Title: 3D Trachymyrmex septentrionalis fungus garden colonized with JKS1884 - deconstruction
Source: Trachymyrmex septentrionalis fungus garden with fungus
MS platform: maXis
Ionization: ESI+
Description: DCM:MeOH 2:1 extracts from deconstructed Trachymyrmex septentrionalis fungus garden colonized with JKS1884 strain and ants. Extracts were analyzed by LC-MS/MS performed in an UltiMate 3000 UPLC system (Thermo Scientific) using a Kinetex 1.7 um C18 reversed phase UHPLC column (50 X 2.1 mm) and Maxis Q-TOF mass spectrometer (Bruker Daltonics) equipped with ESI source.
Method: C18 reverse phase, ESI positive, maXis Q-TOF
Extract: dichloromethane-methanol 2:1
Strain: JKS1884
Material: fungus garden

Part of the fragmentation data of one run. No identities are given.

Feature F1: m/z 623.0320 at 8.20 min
269.9364:4 289.9424:7 331.9533:8 351.9626:6 393.9714:23 413.9767:13 415.9744:13 455.9871:16 457.9852:6 475.9922:17 477.9880:36 478.9865:5 540.0063:96 541.0125:11 558.0150:31 559.0226:5 620.7055:17 623.0326:100

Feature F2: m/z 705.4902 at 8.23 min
207.0982:17 211.0585:15 223.1300:15 263.1252:18 335.2171:13 391.2436:12 445.2542:12 463.2654:78 464.2701:19 475.2661:14 487.2656:100 488.2693:28 557.3463:23 575.3544:48 576.3588:15 599.3912:15 617.4014:68 618.4068:22

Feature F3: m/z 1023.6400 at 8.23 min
340.3927:100 341.3972:24 653.3927:11 669.3984:20 709.4227:13 721.4249:10 739.4473:21 740.4507:11 779.4709:21 781.4803:15 819.5018:19 865.5430:13 867.5541:10 869.5724:21 937.5624:11 939.5767:13 977.5975:14 1023.6395:26

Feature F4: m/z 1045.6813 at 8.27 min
317.2084:15 557.3417:13 615.3519:13 627.3540:13 715.4427:14 717.4560:13 741.4501:16 755.4448:15 755.4807:18 795.4729:14 883.5619:13 885.5815:20 886.5712:13 955.5762:34 956.5833:24 957.5839:21 1043.6678:65 1045.6807:100

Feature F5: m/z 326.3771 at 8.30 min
100.1159:10 107.0837:7 113.0994:5 137.0975:7 180.1079:5 201.0838:11 242.2469:7 269.1147:6 280.3027:7 284.3260:35 324.1436:6 326.3762:100

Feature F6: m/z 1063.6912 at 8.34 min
207.1000:6 531.3253:7 589.3365:8 715.4445:8 729.4531:7 743.4673:7 773.4513:8 889.5693:8 901.5825:6 903.5835:15 904.5827:12 917.5897:7 933.5571:13 975.6034:7 1059.6741:8 1060.6689:7 1061.6763:19 1063.6920:100

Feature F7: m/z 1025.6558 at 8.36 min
333.2014:36 335.2184:32 629.3743:64 669.3969:67 709.4274:40 737.4619:31 739.4676:33 741.4535:35 779.4783:51 781.4861:48 821.5203:33 849.5577:37 867.5540:77 868.5664:38 937.5619:28 939.5791:41 941.5941:37 1025.6497:100

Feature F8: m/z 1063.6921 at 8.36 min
589.3323:12 603.3467:9 615.3492:8 715.4318:8 729.4554:7 741.4661:7 743.4695:7 755.4620:7 757.4852:7 813.4733:7 901.5669:7 903.5783:25 904.5805:12 917.5958:8 933.5565:12 1060.6707:6 1061.6825:13 1063.6930:100

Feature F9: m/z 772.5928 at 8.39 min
145.0997:12 184.0738:100 245.2256:15 247.2434:16 257.2262:27 274.2517:37 275.2373:43 276.2419:17 280.2644:15 282.2757:18 292.2640:53 293.2682:16 300.2887:87 301.2910:20 310.2727:15 556.5062:13 574.5214:26 592.5273:16

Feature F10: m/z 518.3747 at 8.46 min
249.0660:6 250.0741:1 305.1306:31 306.1331:6 361.1914:100 362.1951:21 363.1936:2 417.2534:32 418.2579:7 419.2614:2 473.3129:12 474.3141:2

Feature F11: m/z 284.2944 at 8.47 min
96.0896:1 97.1037:4 98.0991:6 99.0986:1 105.0734:2 111.1156:1 112.1202:1 147.1195:2 155.1610:1 172.1626:1 180.1794:1 200.0453:2 238.2579:1 242.2465:1 264.2724:1 266.2831:21 267.2818:4 284.2933:100

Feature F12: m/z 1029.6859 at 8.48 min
335.2210:31 557.3401:35 613.3681:28 629.3672:48 669.3997:38 717.4573:30 757.4904:31 763.4805:32 781.4876:86 782.4900:38 851.5666:37 869.5764:57 870.5775:30 939.5836:64 940.5834:32 941.5958:49 1027.6691:100 1029.6841:87

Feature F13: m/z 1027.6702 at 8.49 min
335.2177:29 557.3444:27 629.3647:47 630.3662:26 669.3990:25 717.4545:25 739.4684:30 741.4534:25 757.4860:25 763.4720:25 781.4874:61 782.4893:41 869.5762:50 870.5817:25 939.5856:48 940.5851:29 941.6012:39 1027.6738:100

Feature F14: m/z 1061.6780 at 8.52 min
333.2036:16 335.2177:15 577.3318:29 599.3527:15 603.3496:16 617.3621:17 629.3682:26 641.3646:16 729.4551:26 731.4663:16 743.4651:16 801.4783:40 802.4813:15 889.5699:34 890.5694:23 973.5804:27 974.5853:16 1061.6750:100

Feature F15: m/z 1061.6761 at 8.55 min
577.3380:36 589.3339:29 617.3633:27 629.3656:21 641.3673:32 655.3768:18 711.4452:27 727.4603:19 729.4555:46 730.4612:23 731.4647:17 743.4700:37 801.4714:59 802.4784:31 889.5662:63 890.5673:36 973.5844:28 1061.6738:100

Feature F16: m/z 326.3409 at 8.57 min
102.0927:8 114.0922:3 116.1026:3 125.0663:2 128.1078:5 166.9803:2 201.0774:2 284.1722:3 285.2941:3 324.3260:7 326.3398:100

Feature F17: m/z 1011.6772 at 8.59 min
429.3738:29 445.2547:24 613.3610:24 723.4640:22 725.4522:23 739.4579:22 739.5058:23 740.4717:23 741.4731:37 765.4819:25 837.5151:22 851.5609:29 865.5704:23 923.5769:56 924.5998:24 925.6071:39 927.6196:25 1011.6754:100

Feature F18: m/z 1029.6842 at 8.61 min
333.2038:18 335.2180:27 629.3693:20 739.4776:20 741.4539:17 755.4711:21 781.4932:18 795.5042:16 853.5071:42 854.5151:20 871.5929:19 901.5624:19 923.5855:24 941.5974:100 942.6000:62 943.6061:22 1027.6703:18 1029.6838:85

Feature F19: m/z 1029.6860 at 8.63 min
335.2188:25 587.3576:17 629.3672:22 739.4783:22 755.4733:19 757.4888:16 781.4878:31 783.5009:17 795.5026:20 811.5723:18 853.5069:53 854.5135:24 907.5997:18 923.5864:23 941.5984:100 942.6010:63 943.6058:24 1029.6866:91

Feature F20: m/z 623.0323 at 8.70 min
289.9428:7 291.9391:4 331.9538:9 351.9593:8 353.9579:6 393.9698:17 413.9756:13 415.9716:13 455.9849:15 457.9850:6 475.9937:18 477.9895:36 478.9874:5 540.0056:96 541.0063:12 558.0150:34 620.7045:23 623.0319:100

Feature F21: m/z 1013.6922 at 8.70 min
335.2218:19 739.4744:20 741.4821:35 765.4836:26 773.4769:19 813.5117:18 837.5186:31 838.5139:24 851.5658:21 853.5845:25 867.5742:20 885.5766:28 907.5925:25 925.6030:90 926.6066:57 927.6160:22 1011.6704:26 1013.6823:100

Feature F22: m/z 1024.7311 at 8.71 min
119.0860:45 121.1000:49 135.1190:49 147.1185:51 261.2196:55 277.2182:41 589.3447:61 599.3520:41 613.3351:59 629.3561:59 643.3843:49 725.4574:43 741.4506:66 813.4671:42 867.5690:55 869.5691:38 901.5644:70 941.5977:100

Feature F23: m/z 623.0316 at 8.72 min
269.9381:5 289.9426:8 290.9294:6 291.9401:5 331.9529:13 351.9589:7 393.9695:23 413.9767:17 415.9705:13 455.9865:19 457.9835:6 475.9922:25 477.9883:41 540.0056:100 541.0099:11 558.0164:33 620.7055:23 623.0308:90

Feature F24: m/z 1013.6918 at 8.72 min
335.2169:17 629.3687:23 669.3962:14 685.4559:16 701.4639:21 739.4920:18 741.4907:26 753.4858:14 755.4783:15 781.4828:24 851.5747:17 853.5841:15 854.5771:14 867.5956:16 925.6006:80 926.6120:58 927.6119:20 1013.6936:100

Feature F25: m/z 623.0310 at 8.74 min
287.9468:5 289.9430:8 290.9261:6 331.9540:10 351.9587:11 393.9710:22 413.9757:14 415.9703:19 455.9868:23 457.9840:7 475.9926:23 477.9884:37 478.9882:5 540.0057:99 541.0084:13 558.0143:33 620.7053:31 623.0314:100

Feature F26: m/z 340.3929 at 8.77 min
97.0687:1 97.0978:1 111.1141:1 142.1215:1 149.1343:1 156.1378:1 184.2026:1 187.1542:1 222.1446:1 223.2131:1 296.3267:1 310.3418:1 338.2132:1 338.2780:1 338.3424:12 340.3932:100

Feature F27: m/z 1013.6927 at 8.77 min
335.2159:21 557.3426:40 629.3674:32 701.4624:23 725.4595:22 739.4656:42 741.4717:25 763.4750:22 837.5140:22 853.5860:27 865.5738:23 885.5709:27 923.5870:71 924.5878:46 925.5972:56 926.6129:28 1011.6768:96 1013.6868:100

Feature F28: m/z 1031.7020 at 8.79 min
335.2188:32 545.3432:18 629.3677:26 699.4447:18 717.4482:18 769.4831:46 770.4894:18 813.5837:20 839.5676:20 857.5781:50 858.5806:26 901.5665:20 941.5995:24 943.6152:87 944.6202:54 945.6230:21 1029.6887:56 1031.7028:100

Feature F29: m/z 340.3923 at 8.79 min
95.0882:1 102.0928:4 114.0906:1 116.1091:2 117.1130:1 130.1232:4 142.1531:1 144.1419:1 172.1755:1 200.1995:1 242.2505:1 256.2695:1 270.2793:2 323.3510:1 338.3394:65 340.3914:100

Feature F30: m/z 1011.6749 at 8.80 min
277.2179:23 317.2084:25 629.3667:22 699.4475:29 711.4569:23 723.4543:22 725.4587:21 741.4646:26 795.4901:34 825.5438:22 853.5764:33 865.5743:24 883.5529:33 885.5765:23 923.5728:53 924.5923:27 925.5951:32 1011.6724:100

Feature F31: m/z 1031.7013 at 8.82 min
335.2154:14 405.2249:13 505.2782:11 613.3723:10 629.3719:18 699.4523:13 701.4641:12 769.4877:11 783.5076:18 797.5189:11 813.4791:10 857.5820:13 871.5931:16 943.6134:76 944.6161:47 945.6201:13 1029.6920:12 1031.7025:100

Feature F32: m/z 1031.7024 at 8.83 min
335.2202:14 557.3448:15 573.3394:14 589.3392:21 629.3672:27 630.3726:15 741.4651:28 755.4675:20 781.4861:15 783.4919:18 813.4786:21 871.5894:17 873.5999:14 901.5657:21 902.5689:14 943.6133:69 944.6177:39 1031.7045:100

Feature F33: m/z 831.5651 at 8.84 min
95.0882:9 109.1035:7 133.1026:10 137.0942:8 147.1153:8 155.1096:9 161.0935:7 173.1212:11 227.1272:11 229.1399:9 229.1910:8 273.1873:11 275.1989:9 277.2179:13 291.1944:7 354.4076:100 355.4142:23 384.2419:7

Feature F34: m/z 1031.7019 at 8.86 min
557.3417:19 589.3343:28 615.3564:20 629.3641:35 653.3709:21 723.4481:19 741.4510:33 743.4737:35 755.4717:21 769.4888:21 781.4955:40 782.4895:28 869.5780:23 901.5613:25 903.5827:38 943.6147:26 1029.6873:26 1031.7042:100

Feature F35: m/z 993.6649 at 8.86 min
315.1942:51 333.2042:62 445.2520:46 629.3655:62 669.4063:49 683.4484:56 709.4274:96 710.4282:42 755.4711:49 779.4747:77 781.4859:49 819.5015:51 821.5220:50 905.5728:77 907.6009:96 947.6270:71 948.6284:45 993.6618:100

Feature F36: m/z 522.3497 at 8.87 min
107.0538:28 121.1049:36 256.2931:27 268.3005:40 270.3100:51 271.3131:32 272.2912:37 284.3280:47 296.3253:89 327.1118:27 328.3616:43 352.3989:24 366.1812:23 368.3800:23 441.7794:24 506.5621:30 520.3826:24 520.5811:100

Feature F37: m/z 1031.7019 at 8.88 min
335.2177:21 589.3334:32 601.3583:20 613.3365:29 617.3661:22 629.3687:36 723.4421:20 741.4598:42 743.4730:31 744.4817:20 769.4859:25 773.4447:24 781.4895:33 869.5793:29 901.5599:23 903.5813:50 904.5850:29 1031.7030:100

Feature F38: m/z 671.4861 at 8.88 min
209.1156:23 211.0612:17 223.1326:12 335.2188:32 391.2458:14 418.2722:21 431.2766:47 432.2763:12 445.2844:13 487.3396:16 488.3456:12 542.3995:39 543.3944:13 583.3985:100 584.4019:35 585.4084:11 653.4830:17 671.4872:29

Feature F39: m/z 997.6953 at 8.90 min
335.2222:19 597.3708:9 685.4631:9 727.4790:11 739.4760:9 757.4843:21 758.4922:8 796.5743:9 797.5182:17 821.5179:32 822.5219:18 891.5959:22 892.6068:18 909.6056:100 910.6075:56 911.6134:20 979.6871:14 997.6960:51

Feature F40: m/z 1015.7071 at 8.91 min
629.3753:21 643.3809:32 687.4771:23 701.4515:22 741.4505:32 741.4955:21 773.4835:22 781.4929:21 797.4825:25 885.5662:31 886.5816:24 887.5769:21 925.5954:39 926.6007:33 927.6151:44 928.6221:30 1013.6865:51 1015.7068:100

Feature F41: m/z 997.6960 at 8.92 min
335.2194:24 597.3750:16 685.4702:13 727.4781:20 757.4852:33 758.4905:15 796.5840:16 797.5181:17 797.5830:13 821.5197:36 822.5225:18 891.5936:33 892.6017:24 909.6055:100 910.6132:59 911.6126:18 979.6866:14 997.6916:60

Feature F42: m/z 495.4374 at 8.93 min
150.1334:5 152.0896:4 155.1160:6 157.1044:4 171.0104:4 237.1682:4 285.3028:4 293.0488:5 300.3257:4 336.7998:5 338.3773:8 383.2464:5 396.3817:4 411.2703:5 415.8144:5 493.4013:7 493.5615:4 495.4343:100

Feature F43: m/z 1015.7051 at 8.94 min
240.0589:24 335.2174:28 573.3292:27 643.3813:30 727.4641:27 741.4866:27 742.4572:26 757.4633:38 765.4920:23 795.4979:28 853.5807:23 885.5781:51 887.5820:29 925.6044:59 926.6090:28 927.6078:46 1013.6838:100 1015.7070:70

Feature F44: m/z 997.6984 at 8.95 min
335.2190:39 685.4577:20 727.4780:29 757.4863:60 758.4908:24 781.4872:39 782.4855:24 796.5804:26 797.5162:18 851.5719:26 869.5722:63 870.5853:29 891.5984:21 909.6078:100 910.6070:56 911.6173:20 979.6788:18 997.6960:90

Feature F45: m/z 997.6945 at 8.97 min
335.2203:43 717.4506:27 739.4804:34 757.4886:63 758.4912:34 781.4866:58 797.5146:26 821.5202:28 851.5616:30 869.5767:84 870.5824:45 889.5823:26 891.5957:26 907.5948:60 908.5947:27 909.6086:100 910.6143:49 997.6954:92

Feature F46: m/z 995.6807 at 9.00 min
335.2191:53 557.3515:37 629.3698:41 645.4034:34 669.3987:36 685.4496:32 725.4676:33 740.4836:35 757.4931:32 779.5079:32 781.4876:51 797.5201:38 821.5153:39 869.5774:50 907.5936:100 908.5974:49 909.6053:75 995.6851:74

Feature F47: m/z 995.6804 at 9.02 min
445.2555:75 641.3751:41 669.3962:79 685.4637:43 739.4746:58 757.4856:75 779.4775:71 781.5072:56 821.5157:45 849.5462:53 867.5532:61 869.5732:85 891.6037:40 907.5898:70 908.5954:49 909.6102:66 910.6122:57 995.6879:100

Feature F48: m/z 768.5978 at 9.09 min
144.1053:10 236.1489:63 456.3680:17 457.3747:10 474.3760:100 475.3817:29 476.3883:9 494.3430:13 496.3678:13 512.3568:21 513.3594:10 639.5035:9 680.5078:16 734.5882:51 735.5981:17 750.5878:58 751.5881:27 752.5873:9

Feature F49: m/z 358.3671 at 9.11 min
103.0963:2 132.0819:2 142.1623:2 196.1788:1 198.2220:2 213.2464:2 268.2944:4 282.3148:68 283.3179:13 284.3304:100 285.3319:22 287.3452:1 310.3451:3 330.3174:2 338.3788:2 355.4149:4 356.3333:2 356.4155:34

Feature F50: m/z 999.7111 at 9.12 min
335.2163:22 597.3764:24 669.4017:24 733.4287:21 739.4727:18 757.4857:21 803.5096:36 804.5112:17 821.5183:100 822.5191:60 891.6007:46 892.6027:25 909.6059:79 910.6075:45 911.6187:47 912.6293:20 997.6916:28 999.7128:35

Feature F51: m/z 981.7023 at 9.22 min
335.2195:26 651.4698:12 669.4619:14 724.4947:15 741.4902:30 742.4882:13 753.4897:13 782.5338:13 805.5275:34 806.5248:19 875.5925:25 876.5993:21 893.6157:100 894.6188:55 895.6206:20 946.6829:12 963.6891:17 981.7024:45

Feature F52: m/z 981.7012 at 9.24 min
317.2082:17 335.2218:25 557.3793:18 581.3812:17 669.4602:18 724.4930:17 741.4922:45 742.4962:18 753.4877:19 781.5233:42 783.5355:18 805.5190:24 852.6027:19 875.5952:28 893.6136:100 894.6192:50 963.7000:25 981.7021:72

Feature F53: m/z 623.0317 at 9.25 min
268.2989:5 290.9300:6 331.9540:12 351.9591:8 353.9557:6 393.9700:25 413.9764:15 415.9700:19 455.9871:17 457.9855:6 475.9912:23 477.9893:43 478.9899:5 540.0057:87 541.0054:14 558.0178:32 620.7059:45 623.0312:100

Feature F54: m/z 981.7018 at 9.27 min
669.4594:21 701.4677:21 723.4730:22 724.4885:18 741.4901:55 742.5052:19 753.4829:23 765.4951:51 766.4884:23 835.5665:41 836.5734:24 853.5813:75 854.5834:32 875.6107:26 893.6132:100 894.6191:62 979.6870:20 981.7011:83

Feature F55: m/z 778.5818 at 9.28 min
121.1007:5 137.1438:4 149.1285:5 184.0737:5 193.0908:5 227.1287:4 285.0150:4 405.2593:4 409.3044:4 433.3080:8 435.3126:5 496.3192:4 513.3599:4 617.4203:4 689.4572:4 761.5363:6 775.5757:4 778.5832:100

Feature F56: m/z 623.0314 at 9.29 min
268.2995:6 287.9462:6 289.9439:7 331.9546:11 351.9599:9 353.9576:7 393.9687:25 413.9762:14 415.9709:16 455.9883:19 457.9793:7 475.9930:28 477.9883:42 540.0063:100 541.0074:16 558.0164:33 620.7050:47 623.0320:86

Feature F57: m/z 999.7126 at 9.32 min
317.2088:14 335.2198:23 613.3723:17 627.3829:15 669.3995:20 697.4593:17 711.4753:17 728.4803:15 739.4753:31 741.4792:15 757.4797:15 823.5350:73 824.5392:33 893.6216:32 894.6156:18 911.6228:100 912.6278:60 913.6225:16

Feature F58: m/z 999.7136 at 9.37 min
445.2542:30 557.3445:32 629.3696:67 669.3962:69 670.3965:31 685.4651:36 717.4564:34 739.4763:43 757.4819:40 781.4847:60 782.4960:32 783.4998:42 851.5681:32 869.5822:32 871.5896:33 911.6214:100 912.6246:69 999.7120:84

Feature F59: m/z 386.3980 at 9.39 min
109.1045:2 116.1087:2 246.9267:2 282.2276:3 282.3140:77 283.3176:8 284.3314:96 285.3333:19 286.3374:2 296.3300:4 300.2761:3 300.3263:100 301.3335:9 310.2794:2 323.3216:3 368.3922:19 383.4466:6 384.4522:4

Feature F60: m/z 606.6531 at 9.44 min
161.1356:3 267.2690:11 282.3183:5 296.3285:4 300.3172:3 308.2991:3 323.3268:10 324.3265:5 328.3586:5 338.3746:6 340.3963:5 341.3549:3 352.3897:7 604.4832:3 604.5552:3 604.6306:4 604.6754:12 606.6590:100
